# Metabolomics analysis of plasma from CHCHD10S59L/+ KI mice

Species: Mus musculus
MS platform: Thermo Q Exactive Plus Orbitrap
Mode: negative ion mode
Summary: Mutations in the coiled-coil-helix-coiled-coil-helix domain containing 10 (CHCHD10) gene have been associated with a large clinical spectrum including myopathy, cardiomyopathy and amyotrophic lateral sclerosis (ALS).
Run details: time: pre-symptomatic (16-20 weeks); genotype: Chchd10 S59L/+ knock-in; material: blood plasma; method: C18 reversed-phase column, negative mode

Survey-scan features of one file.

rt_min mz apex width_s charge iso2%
1.14 658.069 1.8e6 7 1 -
1.16 688.998 5.1e6 9 1 8
1.17 160.024 1.2e6 7 - -
1.18 132.899 1.8e6 3 - -
1.18 134.894 3.6e7 4 - -
1.18 136.891 1.1e7 4 - -
1.19 389.062 1.2e6 13 - -
1.19 135.894 3.7e6 4 1 33
1.19 152.001 2.5e6 9 - -
1.20 343.995 1.4e8 26 1 -
1.20 636.086 2.0e7 18 - -
1.20 342.000 9.9e6 26 - -
1.21 605.157 3.8e6 18 1 -
1.21 389.015 1.7e6 16 - -
1.21 638.092 1.3e6 17 - -
1.21 578.081 1.6e6 21 - -
1.23 637.090 5.4e6 19 - -
1.23 273.073 2.6e6 13 - -
1.23 444.093 2.0e6 7 - -
1.23 621.131 1.4e6 18 - -
1.23 346.000 3.2e6 24 - -
1.24 99.924 2.5e6 6 - -
1.24 89.023 4.0e8 4 1 1
1.24 115.920 1.2e7 15 - -
1.24 243.968 6.5e6 4 - -
1.24 188.949 2.4e6 4 - -
1.24 187.041 1.8e6 7 - -
1.25 639.095 2.4e6 18 - -
1.25 110.975 1.4e6 8 - -
1.26 634.091 1.5e6 17 - -
1.28 221.012 1.9e6 5 - -
1.28 291.214 1.3e6 5 - -
1.28 161.045 1.3e6 3 - -
1.30 247.094 2.7e6 13 - -
1.30 391.009 3.1e7 17 - -
1.30 294.092 1.6e6 14 - -
1.31 340.000 1.5e6 22 - -
1.31 583.175 2.0e7 12 1 7
1.32 167.020 6.1e6 4 1 -
1.32 291.084 9.2e8 14 1 2
1.32 459.113 6.4e6 4 1 3
1.32 392.011 5.7e6 17 - -
1.32 389.051 2.4e6 16 - -
1.32 403.067 1.9e6 9 - -
1.32 99.924 1.5e6 7 - -
1.33 132.922 2.0e6 8 - -
1.35 116.920 1.5e6 24 - -
1.38 75.007 1.2e6 446 - -
1.40 144.922 1.5e6 17 - -
1.41 87.007 5.1e6 8 - -
1.42 191.019 8.9e7 6 1 -
1.42 111.008 8.1e6 6 1 -
1.46 346.056 1.7e6 6 1 -
1.48 180.066 3.2e6 4 - -
1.49 115.920 8.9e6 9 - -
1.52 166.017 2.2e6 10 - -
1.53 352.997 9.6e6 6 1 55
1.53 356.993 3.5e6 6 1 5
1.57 145.013 2.3e6 9 1 -
1.57 170.832 2.1e6 10 - -
1.57 168.835 1.5e6 10 - -
1.59 353.011 2.0e6 18 - -
1.60 285.990 2.8e6 31 - -
1.61 290.874 1.5e6 3 1 33
1.62 288.877 1.6e6 3 - -
1.62 128.034 2.0e7 5 1 1
1.62 151.025 8.6e6 4 1 -
1.62 370.008 1.2e6 24 - -
1.64 369.006 8.7e6 26 - -
1.65 117.018 1.9e7 4 1 1
1.65 73.028 1.4e6 4 1 -
1.66 254.982 1.8e6 7 1 6
1.71 197.808 7.9e6 11 - -
1.71 195.811 6.0e6 11 - -
1.71 199.805 3.6e6 11 1 21
1.79 205.839 1.6e6 12 1 102
1.85 243.062 6.2e6 4 1 -
1.92 227.905 4.4e6 5 - -
1.92 237.934 1.3e6 5 1 35
1.93 103.039 1.7e7 4 - -
1.93 229.902 2.8e6 5 1 -
1.93 259.999 1.7e6 3 1 -
1.93 247.963 4.2e6 5 - -
2.06 247.963 1.4e6 4 - -
2.25 68.994 2.2e6 15 - -
2.25 112.984 7.3e6 16 1 -
2.32 103.039 6.6e6 7 - -
2.48 241.883 2.1e6 57 - -
2.53 292.141 1.3e6 13 1 -
2.56 96.959 3.7e7 57 - -
2.56 98.955 2.0e6 51 - -
3.14 207.931 3.2e6 325 - -
3.37 164.071 6.3e6 6 - -
3.74 235.926 4.3e6 416 - -
4.45 144.066 6.1e6 6 1 1
4.99 326.125 1.8e6 5 1 2
5.14 241.083 2.4e6 3 1 1
5.14 287.089 1.9e6 3 1 -
5.26 203.082 2.2e7 3 1 -
5.26 271.071 2.7e6 4 1 -
5.27 348.006 1.2e6 4 - -
5.33 194.045 4.4e6 3 1 1
5.42 117.055 3.4e6 9 1 1
5.53 343.995 2.7e6 1 1 -
5.65 218.103 6.2e6 3 1 1
5.77 343.995 3.9e6 1 1 -
5.77 197.808 1.5e6 1 - -
5.77 207.836 1.2e6 37 - -
5.77 205.839 1.2e6 38 - -
5.79 343.995 2.2e6 1 1 -
5.81 144.066 2.0e6 5 - -
5.81 365.136 1.4e6 4 1 3
5.89 115.039 2.7e6 11 - -
5.95 137.023 2.6e6 3 1 1
5.99 287.017 1.3e6 3 1 9
6.03 181.050 4.8e6 4 1 1
6.28 145.050 6.0e6 63 - -
6.58 158.081 3.8e6 4 1 -
6.78 138.055 5.9e6 3 1 -
6.90 216.981 1.7e6 9 - -
6.91 121.028 6.0e6 3 1 1
7.01 158.081 3.2e6 4 1 -
7.04 188.986 8.9e6 10 - -
7.11 134.060 7.1e6 4 1 -
7.11 178.050 1.2e8 4 1 -
7.11 246.038 7.1e6 5 1 -
7.11 379.092 2.5e6 3 1 3
7.12 357.110 1.3e6 3 1 3
7.15 200.092 2.3e6 8 - -
7.31 172.097 1.7e7 3 1 1
7.31 240.085 1.2e6 3 1 -
7.31 180.033 1.3e6 7 1 -
7.48 230.997 3.8e6 7 1 5
7.55 159.065 3.9e6 26 - -
7.64 172.040 3.7e6 3 1 -
7.77 327.073 1.4e6 4 1 3
7.77 192.066 3.2e6 4 1 -
7.90 158.081 2.7e6 4 1 -
7.91 173.994 1.9e6 9 - -
7.91 174.986 1.3e6 9 - -
7.92 172.991 2.7e7 9 - -
7.96 241.119 3.3e6 3 1 -
8.09 290.173 5.1e6 5 1 1
8.11 158.081 4.9e6 4 1 -
8.14 110.975 1.3e6 10 - -
8.15 212.002 4.0e7 9 1 5
8.17 279.990 1.9e6 9 - -
8.28 221.947 2.0e6 143 - -
8.29 293.118 3.0e6 4 1 5
8.36 241.119 1.3e7 3 1 1
8.36 309.107 1.8e6 3 1 2
8.52 192.066 4.6e6 4 1 -
8.55 172.097 4.4e6 4 1 1
8.56 174.955 5.5e6 89 - -
8.59 115.920 1.2e7 136 - -
8.63 231.077 3.6e6 3 1 -
8.63 204.066 2.9e6 6 1 -
8.64 186.113 7.5e8 4 1 1
8.64 254.101 3.2e7 5 1 1
8.64 286.039 1.3e7 3 1 -
8.64 125.096 8.9e6 4 1 -
8.64 244.072 2.7e6 4 1 43
8.64 463.205 2.2e6 4 1 -
8.64 457.188 1.4e6 4 - -
8.64 142.123 1.4e6 3 1 -
8.64 134.894 1.3e6 3 - -
8.64 395.217 1.5e7 3 1 -
8.64 373.235 7.0e6 3 1 4
8.64 222.090 3.5e6 3 1 30
8.64 115.920 1.2e7 1 - -
8.64 187.110 2.3e6 4 - -
8.66 208.095 2.7e6 4 - -
8.66 188.120 1.4e6 3 - -
8.68 322.089 2.7e6 5 - -
8.68 316.072 1.8e6 5 - -
8.68 214.108 2.3e6 7 - -
8.71 144.045 8.5e6 3 - -
8.72 235.926 2.3e6 60 - -
8.73 144.923 1.2e6 7 - -
8.74 221.947 2.3e6 61 - -
8.74 234.135 1.8e6 4 1 -
8.74 207.931 1.2e6 46 - -
8.74 230.140 1.4e6 3 1 -
8.75 216.124 1.8e6 4 1 -
8.76 172.097 4.0e6 4 1 -
8.80 426.191 1.3e6 3 1 4
8.81 245.013 4.1e6 5 1 5
8.81 129.055 1.6e7 6 1 1
8.81 247.119 1.9e6 4 1 -
8.82 164.035 1.6e6 4 1 -
8.83 245.093 3.0e6 3 1 -
8.83 197.043 2.0e6 6 - -
8.84 226.108 2.9e6 4 1 -
8.84 206.082 2.8e6 3 1 -
8.91 173.081 9.7e7 5 1 1
8.91 111.080 3.5e6 5 1 -
8.91 195.063 1.6e7 6 1 1
8.91 263.052 2.4e6 7 - -
8.91 369.154 1.3e6 4 1 -
8.91 257.035 1.5e6 6 - -
